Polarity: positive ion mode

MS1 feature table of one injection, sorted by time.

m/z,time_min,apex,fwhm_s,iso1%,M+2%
536.482,15.48,6.7e1,22,-,-
622.566,15.48,6.2e1,4,-,-
616.531,15.48,4.9e1,7,-,-
100.960,15.48,1.8e1,4,-,-
554.514,15.49,6.0e1,7,-,-
582.540,15.49,5.1e1,4,-,-
223.980,15.49,4.2e1,9,-,-
337.260,15.49,4.2e1,6,-,-
630.549,15.49,4.0e1,7,-,-
621.563,15.49,3.2e1,8,-,-
647.567,15.49,2.8e1,5,-,-
114.018,15.49,2.3e1,8,-,-
521.461,15.49,1.9e1,6,-,-
492.411,15.49,1.7e1,6,-,-
689.617,15.49,1.5e1,4,-,-
456.434,15.49,1.4e1,3,-,-
648.592,15.50,4.6e1,13,-,-
526.488,15.50,4.4e1,5,-,-
639.607,15.50,2.0e1,6,-,-
466.396,15.50,1.8e1,5,-,-
156.987,15.50,1.5e1,8,-,-
566.526,15.51,7.2e1,7,-,-
582.557,15.51,4.6e1,6,-,-
609.548,15.51,3.2e1,4,-,-
595.555,15.51,2.8e1,4,-,-
484.447,15.51,2.4e1,5,-,-
215.120,15.51,1.6e1,5,-,-
534.464,15.52,4.8e1,3,-,-
616.517,15.52,3.7e1,4,-,-
551.492,15.52,3.6e1,5,-,-
670.565,15.52,2.6e1,5,-,-
593.519,15.52,2.5e1,3,-,-
523.468,15.52,2.2e1,3,-,-
620.557,15.53,5.4e1,5,-,-
638.605,15.53,4.5e1,8,-,-
650.598,15.53,4.2e1,7,-,-
577.504,15.53,3.5e1,11,-,-
623.584,15.53,3.5e1,14,-,-
555.533,15.53,3.1e1,7,-,-
645.570,15.53,2.4e1,11,-,-
540.503,15.53,6.4e1,18,-,-
243.874,15.53,5.9e1,14,-,-
632.557,15.53,4.9e1,10,-,-
100.017,15.53,4.6e1,17,-,-
601.501,15.53,2.2e1,4,-,-
927.134,15.53,1.7e1,7,-,-
618.550,15.54,5.1e1,6,-,-
531.223,15.54,3.8e1,5,-,-
484.463,15.54,2.7e1,9,-,-
680.628,15.54,2.4e1,4,-,-
103.961,15.54,2.0e1,18,-,-
758.490,15.54,1.9e1,3,-,-
144.984,15.55,5.9e1,13,-,-
145.959,15.55,4.2e1,8,-,-
527.509,15.55,3.3e1,6,-,-
569.530,15.55,3.0e1,7,-,-
715.141,15.55,2.0e1,6,-,-
470.447,15.55,2.0e1,5,-,-
562.482,15.56,5.9e1,5,-,-
676.617,15.56,4.2e1,4,-,-
542.515,15.56,3.1e1,5,-,-
480.418,15.56,2.9e1,2,-,-
482.448,15.56,2.4e1,4,-,-
661.578,15.56,2.0e1,4,-,-
229.136,15.56,1.9e1,6,-,-
497.440,15.56,1.6e1,5,-,-
606.539,15.57,5.8e1,5,-,-
186.979,15.57,4.8e1,2,-,-
563.496,15.57,3.5e1,5,-,-
223.981,15.57,3.5e1,4,-,-
663.613,15.57,2.8e1,4,-,-
700.616,15.57,2.5e1,8,-,-
615.510,15.57,2.4e1,4,-,-
765.400,15.57,1.7e1,3,-,-
534.461,15.58,5.2e1,5,47,-
581.524,15.58,3.6e1,3,-,-
672.580,15.58,3.1e1,4,-,-
639.613,15.58,2.0e1,5,-,-
478.415,15.58,1.5e1,4,-,-
508.445,15.58,3.9e1,6,-,-
532.447,15.58,3.2e1,18,-,-
537.487,15.58,2.9e1,6,-,-
547.463,15.58,2.2e1,7,-,-
726.631,15.58,1.7e1,7,-,-
521.449,15.58,1.7e1,5,-,-
565.513,15.59,4.2e1,10,-,-
146.978,15.59,2.6e1,7,-,-
667.649,15.59,2.1e1,3,-,-
514.488,15.59,1.9e1,6,-,-
508.228,15.59,1.8e1,5,-,-
538.495,15.60,7.6e1,28,-,-
617.376,15.60,5.4e1,4,-,-
600.369,15.60,5.2e1,6,-,-
599.362,15.60,4.9e1,4,-,-
656.541,15.60,2.7e1,6,-,-
597.576,15.60,2.1e1,7,-,-
562.491,15.61,7.3e1,13,-,-
526.492,15.61,5.4e1,10,-,-
522.465,15.61,5.3e1,26,-,-
531.233,15.61,4.0e1,12,-,-
145.956,15.61,3.5e1,18,-,-
609.542,15.61,3.3e1,5,-,-
587.498,15.61,2.9e1,3,-,-
710.610,15.61,1.8e1,4,-,-
742.664,15.61,1.4e1,4,-,-
610.580,15.62,5.1e1,10,-,-
638.593,15.62,5.0e1,2,-,-
662.607,15.62,4.7e1,11,-,-
706.638,15.62,2.6e1,7,-,-
677.623,15.62,2.6e1,6,-,-
556.536,15.62,2.2e1,8,-,-
728.642,15.62,1.9e1,5,-,-
608.557,15.63,7.3e1,2,-,-
554.524,15.63,7.1e1,14,-,-
648.582,15.63,4.8e1,5,-,-
560.468,15.63,4.6e1,4,-,-
660.581,15.63,4.4e1,6,-,-
546.466,15.63,3.2e1,9,-,-
563.486,15.63,3.2e1,2,-,-
758.514,15.63,2.7e1,3,-,-
687.585,15.63,1.8e1,3,-,-
643.556,15.63,1.7e1,4,-,-
100.962,15.63,1.6e1,5,-,-
548.475,15.64,5.9e1,19,-,-
644.564,15.64,4.4e1,3,-,-
520.450,15.64,3.6e1,8,-,-
686.606,15.64,2.8e1,5,-,-
482.440,15.64,2.8e1,5,-,-
413.247,15.64,2.4e1,6,-,-
530.439,15.64,1.7e1,6,-,-
114.020,15.64,1.6e1,9,-,-
453.753,15.64,1.6e1,6,-,-
140.996,15.64,6.0e1,4,-,-
567.518,15.64,4.8e1,18,-,-
186.976,15.64,3.9e1,4,-,-
674.593,15.64,3.7e1,5,-,-
630.530,15.64,3.2e1,4,-,-
496.446,15.64,3.2e1,7,-,-
601.514,15.64,2.1e1,8,-,-
703.631,15.64,1.9e1,5,-,-
510.466,15.65,5.4e1,19,-,-
623.575,15.65,3.5e1,5,-,-
531.227,15.65,3.3e1,7,-,-
555.527,15.65,2.9e1,5,-,-
665.631,15.65,2.2e1,5,-,-
515.320,15.65,1.8e1,5,-,-
532.244,15.65,1.6e1,5,-,-
578.522,15.66,8.4e1,16,-,-
605.520,15.66,3.7e1,4,-,-
494.445,15.66,2.7e1,4,-,-
528.501,15.66,2.6e1,5,-,-
592.536,15.67,8.0e1,5,-,-
568.537,15.67,6.4e1,7,-,-
536.482,15.67,6.0e1,3,-,-
338.323,15.67,6.0e1,10,-,-
588.499,15.67,5.7e1,16,-,-
678.627,15.67,3.8e1,4,-,-
595.560,15.67,3.8e1,5,-,-
527.493,15.67,2.8e1,5,-,-
631.536,15.67,2.7e1,4,-,-
525.470,15.67,2.3e1,8,-,-
533.444,15.67,2.0e1,6,-,-
719.661,15.67,1.6e1,8,-,-
114.017,15.67,1.5e1,10,-,-
606.549,15.68,7.7e1,12,-,-
594.544,15.68,7.3e1,21,-,-
624.587,15.68,6.0e1,11,-,-
182.960,15.68,4.8e1,5,-,-
690.633,15.68,3.4e1,5,-,-
142.991,15.68,2.7e1,3,-,-
511.470,15.68,2.0e1,8,-,-
507.438,15.68,1.8e1,6,-,-
143.961,15.69,8.5e1,16,-,-
636.586,15.69,7.1e1,23,-,-
524.476,15.69,7.0e1,6,-,-
602.518,15.69,6.2e1,7,-,-
582.539,15.69,5.6e1,6,-,-
574.478,15.69,5.2e1,5,-,-
660.592,15.69,4.3e1,3,-,-
406.311,15.69,4.2e1,5,-,-
508.444,15.69,3.7e1,3,-,-
628.529,15.69,3.7e1,6,-,-
245.870,15.69,2.5e1,4,-,-
136.025,15.69,1.5e1,7,-,-
110.024,15.69,1.5e1,5,-,-
540.505,15.69,7.3e1,21,-,-
622.573,15.69,7.2e1,14,-,-
610.566,15.69,5.5e1,9,-,-
688.621,15.69,3.5e1,6,-,-
718.653,15.69,2.3e1,4,-,-
576.500,15.70,7.8e1,28,-,-
140.999,15.70,5.2e1,10,-,-
560.478,15.70,4.1e1,5,-,-
619.550,15.70,3.5e1,8,-,-
561.477,15.70,2.9e1,5,-,-
647.571,15.70,2.9e1,3,-,-
671.584,15.70,2.2e1,3,-,-
744.679,15.70,2.0e1,6,-,-
593.536,15.71,4.7e1,9,-,-
581.536,15.71,4.4e1,11,-,-
186.979,15.71,4.2e1,4,-,-
607.548,15.71,3.9e1,10,-,-
586.488,15.71,3.6e1,14,-,-
563.500,15.71,3.5e1,5,-,-
656.561,15.71,3.4e1,4,-,-
659.557,15.71,3.3e1,4,-,-
700.618,15.71,1.9e1,4,-,-
681.640,15.71,1.9e1,5,-,-
497.450,15.71,1.8e1,4,-,-
552.511,15.72,8.4e1,8,-,-
686.588,15.72,3.3e1,7,-,-
101.509,15.72,2.4e1,3,-,-
470.441,15.72,2.2e1,4,-,-
513.478,15.72,1.9e1,6,-,-
483.430,15.72,1.7e1,5,-,-
677.556,15.72,1.6e1,5,-,-
648.589,15.73,6.5e1,19,-,-
765.388,15.73,2.7e1,8,-,-
535.468,15.73,2.1e1,3,-,-
182.962,15.74,4.1e1,14,-,-
600.502,15.74,3.8e1,12,-,-
568.402,15.74,3.0e1,8,-,-
570.548,15.74,3.0e1,10,-,-
590.525,15.75,7.4e1,4,-,-
620.566,15.75,7.0e1,11,55,-
582.549,15.75,6.0e1,13,-,-
548.470,15.75,5.7e1,5,-,-
705.628,15.75,2.2e1,4,-,-
138.977,15.75,1.6e1,5,-,-
490.407,15.75,1.6e1,4,-,-
664.615,15.75,5.0e1,16,-,-
555.517,15.75,3.8e1,4,-,-
605.539,15.75,3.7e1,7,-,-
690.623,15.75,3.4e1,9,-,-
518.427,15.75,2.8e1,10,-,-
715.637,15.75,1.4e1,4,-,-
551.488,15.76,4.4e1,11,-,-
498.462,15.76,4.2e1,7,-,-
508.441,15.76,3.9e1,4,-,-
678.625,15.76,3.9e1,2,70,-
482.430,15.76,3.3e1,4,-,-
758.514,15.76,2.4e1,4,-,-
527.490,15.76,2.2e1,5,-,-
101.512,15.76,2.0e1,11,-,-
592.535,15.77,8.5e1,4,-,-
574.487,15.77,5.5e1,34,-,-
512.483,15.77,5.3e1,9,-,-
614.514,15.77,5.1e1,6,-,-
579.519,15.77,4.5e1,21,-,-
546.458,15.77,3.8e1,15,-,-
681.627,15.77,2.6e1,4,-,-
673.580,15.77,2.5e1,5,-,-
101.012,15.77,1.8e1,8,-,-
604.531,15.78,8.1e1,32,-,-
144.985,15.78,6.2e1,10,-,-
413.244,15.78,4.5e1,9,-,-
633.564,15.78,3.8e1,7,-,-
186.975,15.78,2.7e1,4,-,-
284.903,15.78,2.1e1,5,-,-
594.551,15.79,8.4e1,4,52,-
638.606,15.79,7.1e1,3,-,-
524.476,15.79,6.8e1,3,48,-
243.877,15.79,4.4e1,10,-,-
508.457,15.79,3.8e1,4,-,-
569.547,15.79,3.6e1,11,-,-
607.369,15.79,3.5e1,4,-,-
609.555,15.79,3.4e1,3,-,-
643.549,15.79,2.9e1,4,-,-
523.459,15.79,2.8e1,6,-,-
493.193,15.79,2.5e1,5,-,-
393.197,15.79,2.4e1,3,-,-
521.433,15.79,1.6e1,4,-,-
538.492,15.80,8.0e1,28,-,-
471.220,15.80,7.8e1,19,-,-
354.175,15.80,6.5e1,3,-,-
534.464,15.80,5.0e1,8,-,-
593.540,15.80,4.6e1,7,-,-
565.513,15.80,4.4e1,9,-,-
603.510,15.80,4.1e1,5,-,-
647.582,15.80,3.7e1,8,-,-
702.632,15.80,3.2e1,11,-,-
629.532,15.80,2.7e1,6,-,-
471.212,15.80,5.9e1,6,-,-
526.489,15.80,5.6e1,20,-,-
141.980,15.80,5.2e1,4,-,-
706.656,15.80,2.6e1,7,-,-
718.647,15.80,2.6e1,7,-,-
393.281,15.80,2.3e1,4,-,-
550.490,15.81,8.2e1,21,-,-
660.582,15.81,5.1e1,9,-,-
529.331,15.81,4.5e1,12,-,-
572.478,15.81,3.6e1,12,-,-
615.507,15.81,2.7e1,6,-,-
442.294,15.81,2.5e1,6,-,-
625.611,15.81,2.0e1,3,-,-
592.528,15.82,8.5e1,14,-,-
622.572,15.82,7.2e1,10,-,-
638.595,15.82,5.4e1,6,-,-
579.529,15.82,4.8e1,4,-,-
637.577,15.82,4.4e1,5,-,-
677.621,15.82,2.5e1,4,-,-
229.129,15.82,1.4e1,4,-,-
684.585,15.83,3.2e1,2,-,-
698.584,15.83,2.3e1,4,-,-
158.966,15.83,1.9e1,4,-,-
703.631,15.83,1.7e1,3,-,-
582.546,15.84,7.5e1,4,-,-
184.980,15.84,7.0e1,4,-,-
565.503,15.84,4.9e1,18,-,-
555.527,15.84,3.4e1,10,-,-
634.574,15.85,6.9e1,24,64,-
563.487,15.85,3.9e1,15,-,-
611.582,15.85,3.2e1,7,-,-
672.581,15.85,3.1e1,4,-,-
223.986,15.85,2.8e1,7,-,-
514.495,15.85,2.3e1,4,32,-
687.598,15.85,1.8e1,2,-,-
536.476,15.86,7.6e1,12,-,-
610.560,15.86,6.6e1,3,-,-
616.530,15.86,5.8e1,16,-,-
621.559,15.86,5.0e1,11,-,-
712.418,15.86,3.9e1,6,-,-
539.494,15.86,3.6e1,4,-,-
485.311,15.86,5.8e1,7,-,-
644.552,15.86,5.1e1,15,-,-
591.521,15.86,4.4e1,10,-,-
659.548,15.86,2.7e1,5,-,-
675.613,15.86,2.6e1,10,-,-
758.545,15.86,2.4e1,4,-,-
245.878,15.86,1.8e1,3,-,-
636.588,15.87,7.9e1,21,-,-
596.565,15.87,6.4e1,10,44,-
674.595,15.87,5.3e1,4,-,-
704.638,15.87,3.7e1,5,-,-
186.977,15.87,2.8e1,6,-,-
562.484,15.88,6.4e1,7,-,-
588.504,15.88,5.6e1,8,-,-
593.530,15.88,4.7e1,4,-,-
633.560,15.88,3.6e1,3,-,-
656.553,15.88,3.5e1,4,-,-
673.595,15.88,2.4e1,5,-,-
544.448,15.88,2.1e1,6,-,-
528.503,15.88,2.0e1,3,-,-
639.112,15.88,1.7e1,6,-,-
719.678,15.88,1.7e1,3,-,-
468.416,15.88,1.6e1,6,-,-
550.485,15.89,8.3e1,15,-,-
522.466,15.89,4.8e1,15,-,-
584.571,15.89,3.6e1,9,-,-
273.155,15.89,3.1e1,5,-,-
507.235,15.89,2.8e1,8,-,-
583.544,15.89,2.7e1,4,-,-
382.186,15.89,2.7e1,3,-,-
223.982,15.89,2.5e1,6,-,-
608.553,15.90,8.0e1,3,-,-
610.570,15.90,6.6e1,7,-,-
510.452,15.90,4.9e1,4,-,-
649.579,15.90,4.4e1,9,-,-
737.428,15.90,3.3e1,4,-,-
698.597,15.90,3.0e1,4,-,-
655.525,15.90,1.8e1,4,-,-
652.615,15.91,4.4e1,4,-,-
678.631,15.91,4.2e1,2,-,-
547.467,15.91,2.2e1,6,-,-
590.527,15.91,7.5e1,4,-,-
524.478,15.91,6.0e1,7,-,-
595.553,15.91,4.7e1,6,-,-
607.546,15.91,4.6e1,6,-,-
690.633,15.91,4.1e1,10,-,-
614.504,15.91,3.8e1,9,-,-
645.557,15.91,3.7e1,10,-,-
600.508,15.91,3.5e1,6,-,-
141.981,15.91,3.5e1,5,-,-
561.468,15.91,3.1e1,14,-,-
647.579,15.91,3.1e1,9,-,-
665.603,15.91,2.9e1,4,-,-
695.627,15.91,2.6e1,3,-,-
455.250,15.91,2.0e1,3,-,-
726.594,15.91,1.5e1,4,-,-
554.520,15.92,8.1e1,26,-,-
397.269,15.92,5.1e1,12,-,-
589.503,15.92,3.7e1,12,-,-
670.577,15.92,3.4e1,5,-,-
484.443,15.92,2.4e1,4,-,-
492.416,15.92,2.2e1,5,-,-
436.345,15.92,2.1e1,5,-,-
633.377,15.92,1.6e1,4,-,-
576.505,15.93,8.1e1,21,-,-
441.280,15.93,7.5e1,4,-,-
688.622,15.93,4.6e1,4,-,-
584.549,15.93,2.9e1,6,-,-
714.633,15.93,2.7e1,7,-,-
464.376,15.93,2.3e1,5,-,-
765.397,15.93,2.1e1,7,-,-
441.287,15.94,8.6e1,13,-,-
646.566,15.94,6.6e1,4,-,-
676.615,15.94,4.8e1,5,-,-
704.652,15.94,3.3e1,6,-,-
627.504,15.94,2.6e1,12,-,-
511.474,15.94,2.2e1,4,-,-
